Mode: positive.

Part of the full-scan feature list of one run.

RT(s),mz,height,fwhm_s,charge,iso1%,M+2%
632,115.968,2.7e1,33,-,-,-
632,143.960,1.6e1,5,-,-,-
633,460.274,2.2e1,6,-,-,-
633,480.310,2.2e1,5,-,-,-
634,366.150,6.4e1,6,-,-,-
634,715.337,6.2e1,7,1,47,26
634,286.128,4.2e1,6,-,-,-
634,764.439,1.9e1,5,-,-,-
634,426.262,1.5e1,4,-,-,-
635,1045.525,5.7e1,2,-,-,-
635,1383.713,5.4e1,3,-,-,-
635,728.291,4.3e1,6,-,-,-
635,309.214,3.9e1,7,-,-,-
635,285.129,3.5e1,4,-,-,-
635,703.843,3.3e1,6,-,-,-
635,839.444,3.0e1,4,-,-,-
635,286.122,3.0e1,4,-,-,-
635,1042.039,2.6e1,3,-,-,-
635,734.302,2.4e1,9,-,-,-
635,1069.489,1.8e1,5,-,-,-
635,1049.553,1.8e1,4,-,-,-
635,1381.212,6.8e1,3,2,112,-
635,660.376,6.8e1,4,-,-,-
635,355.286,6.7e1,6,-,-,-
635,723.428,6.7e1,4,-,-,-
635,1372.787,5.3e1,3,-,-,-
635,730.796,3.5e1,4,-,-,-
635,269.179,3.2e1,4,-,-,-
635,279.239,3.0e1,4,-,-,-
635,1046.545,2.4e1,4,-,-,-
635,325.122,2.1e1,5,-,-,-
635,263.244,1.8e1,3,-,-,-
635,772.290,1.6e1,5,-,-,-
635,692.306,1.6e1,2,-,-,-
635,163.152,1.5e1,3,-,-,-
636,569.241,4.3e1,6,1,33,81
636,697.394,4.1e1,6,-,-,-
636,293.222,3.1e1,3,-,-,-
636,593.254,2.4e1,6,-,-,-
636,742.295,1.7e1,3,-,-,-
636,471.266,1.5e1,5,-,-,-
636,735.298,2.3e1,6,-,-,-
636,358.164,1.8e1,4,-,-,-
637,595.288,5.0e1,4,-,-,-
637,468.316,5.0e1,5,1,35,-
637,111.522,2.0e1,6,-,-,-
638,285.125,2.1e1,2,-,-,-
639,1152.658,6.5e1,3,1,75,-
639,458.274,4.4e1,6,-,-,-
640,130.971,2.9e1,7,-,-,-
640,184.992,1.7e1,7,-,-,-
640,410.194,1.5e1,5,-,-,-
641,186.961,3.4e1,9,-,-,-
642,240.101,2.3e1,3,-,-,-
642,618.249,2.1e1,4,-,-,-
643,540.313,5.2e1,4,-,-,-
643,546.285,3.4e1,4,2,68,-
643,287.628,2.7e1,3,-,-,-
643,286.626,4.3e1,4,-,-,-
643,544.774,3.5e1,2,2,96,-
643,1035.643,2.8e1,3,1,54,-
643,104.109,2.5e1,6,-,-,-
643,572.244,2.4e1,4,1,46,-
643,100.511,2.2e1,5,-,-,-
643,286.123,2.1e1,6,-,-,-
644,141.965,3.7e1,16,-,-,-
644,182.968,1.5e1,6,-,-,-
644,139.993,3.2e1,16,-,-,-
644,617.243,3.0e1,3,-,-,-
645,184.983,1.8e1,4,-,-,-
646,492.279,5.2e1,3,-,-,-
646,112.520,1.6e1,5,-,-,-
648,130.971,3.2e1,5,-,-,-
648,115.970,2.0e1,5,-,-,-
649,128.954,3.4e1,13,1,9,-
649,113.016,1.5e1,12,-,-,-
649,490.295,1.5e1,3,-,-,-
649,186.967,4.5e1,5,-,-,-
651,143.967,2.2e1,4,-,-,-
651,241.892,1.5e1,3,-,-,-
652,115.966,2.4e1,6,-,-,-
653,130.967,3.0e1,3,-,-,-
653,111.985,1.7e1,8,-,-,-
653,1016.562,1.6e1,4,-,-,-
654,110.020,3.4e1,84,-,-,-
655,184.992,2.7e1,8,-,-,-
655,158.007,2.3e1,13,-,-,-
656,186.968,3.4e1,4,-,-,-
657,348.142,4.7e1,3,-,-,-
657,139.991,3.2e1,24,-,-,-
657,553.431,5.2e1,5,-,-,-
657,606.340,2.7e1,4,-,-,-
657,233.158,2.3e1,6,-,-,-
658,351.151,5.7e1,4,-,-,-
658,333.146,4.5e1,5,-,-,-
658,330.136,3.1e1,4,-,-,-
658,331.145,3.8e1,6,-,-,-
658,353.147,2.4e1,4,-,-,-
659,335.267,3.0e1,6,-,-,-
659,184.989,2.6e1,4,-,-,-
659,649.208,1.5e1,4,-,-,-
659,128.957,2.4e1,4,-,-,-
659,648.196,1.7e1,5,-,-,-
662,494.328,3.8e1,4,-,-,-
662,141.963,3.8e1,11,-,-,-
662,430.904,2.7e1,3,-,-,-
662,143.962,2.1e1,5,-,-,-
662,141.002,1.7e1,8,-,-,-
662,184.991,2.3e1,3,-,-,-
662,432.903,1.7e1,4,-,-,-
663,130.970,2.8e1,20,-,-,-
663,111.526,1.5e1,5,-,-,-
663,115.969,2.8e1,13,-,-,-
663,112.520,1.9e1,7,-,-,-
664,158.007,2.2e1,7,-,-,-
664,696.430,1.5e1,6,-,-,-
665,241.894,1.6e1,4,-,-,-
667,561.180,3.2e1,5,-,-,-
667,469.237,5.9e1,4,-,-,-
667,527.242,5.1e1,3,-,-,-
667,1010.504,2.1e1,3,-,-,-
668,335.259,2.6e1,6,-,-,-
668,559.182,3.8e1,3,-,-,-
669,110.021,3.0e1,12,-,-,-
669,100.510,2.9e1,52,-,-,-
671,184.991,2.4e1,9,-,-,-
671,982.540,2.0e1,3,-,-,-
672,141.966,4.0e1,4,-,-,-
672,115.966,1.7e1,3,-,-,-
672,337.281,6.3e1,6,-,-,-
673,141.003,1.8e1,3,-,-,-
673,241.887,1.5e1,4,-,-,-
673,143.963,2.6e1,5,-,-,-
674,287.634,2.2e1,4,-,-,-
674,158.005,2.1e1,8,-,-,-
674,547.292,2.1e1,3,-,-,-
674,288.632,2.1e1,5,-,-,-
674,548.302,2.0e1,4,-,-,-
674,112.519,1.7e1,16,-,-,-
675,452.248,5.7e1,4,-,-,-
675,542.321,3.5e1,4,-,-,-
675,186.961,3.0e1,8,-,-,-
675,240.104,2.5e1,6,-,-,-
675,521.582,1.6e1,3,-,-,-
676,115.966,2.1e1,5,-,-,-
676,637.208,3.7e1,5,-,-,-
676,522.115,1.5e1,3,-,-,-
677,601.275,3.4e1,6,-,-,-
677,561.278,6.5e1,6,-,-,-
677,596.321,4.4e1,5,-,-,-
678,562.292,1.9e1,6,-,-,-
678,542.337,1.7e1,4,-,-,-
679,182.973,2.1e1,5,-,-,-
679,617.247,1.8e1,3,-,-,-
679,261.223,5.0e1,6,-,-,-
679,546.358,2.4e1,3,-,-,-
680,619.256,2.1e1,5,-,-,-
680,533.368,2.0e1,5,-,-,-
680,262.232,1.6e1,3,-,-,-
680,537.305,6.9e1,3,-,-,-
680,532.357,3.9e1,7,-,-,-
680,568.230,2.2e1,5,-,-,-
681,355.289,5.6e1,5,-,-,-
681,696.419,4.8e1,6,-,-,-
681,368.161,2.3e1,7,-,-,-
681,241.893,1.5e1,5,-,-,-
682,141.965,3.8e1,4,-,-,-
682,184.989,2.3e1,9,-,-,-
682,113.020,1.6e1,3,-,-,-
683,482.326,5.0e1,8,-,-,-
683,143.966,2.0e1,16,-,-,-
683,110.020,3.7e1,13,-,-,-
683,186.970,3.1e1,4,-,-,-
683,115.967,1.8e1,4,-,-,-
684,130.972,2.4e1,5,-,-,-
684,537.303,5.9e1,4,-,-,-
685,560.385,6.5e1,4,-,-,-
685,538.314,2.6e1,5,-,-,-
685,247.061,2.3e1,4,-,-,-
685,547.386,1.5e1,3,-,-,-
685,1063.433,5.9e1,5,1,73,99
685,546.363,5.6e1,4,-,-,-
685,155.012,3.3e1,3,-,-,-
686,701.380,5.9e1,8,-,-,-
686,241.200,5.6e1,7,-,-,-
686,560.189,5.3e1,6,-,-,-
686,533.224,4.2e1,3,2,34,-
686,534.221,3.7e1,5,-,-,-
686,275.206,3.6e1,4,-,-,-
686,1062.435,3.5e1,3,-,-,-
686,211.039,3.3e1,4,-,-,-
686,229.053,6.8e1,6,1,9,-
686,991.506,4.9e1,5,-,-,-
686,1066.426,3.2e1,6,-,-,-
686,293.214,3.1e1,5,-,-,-
686,410.195,2.7e1,4,-,-,-
686,302.985,2.1e1,3,-,-,-
686,217.202,1.9e1,6,-,-,-
686,1031.485,1.9e1,6,-,-,-
686,1004.518,1.9e1,3,-,-,-
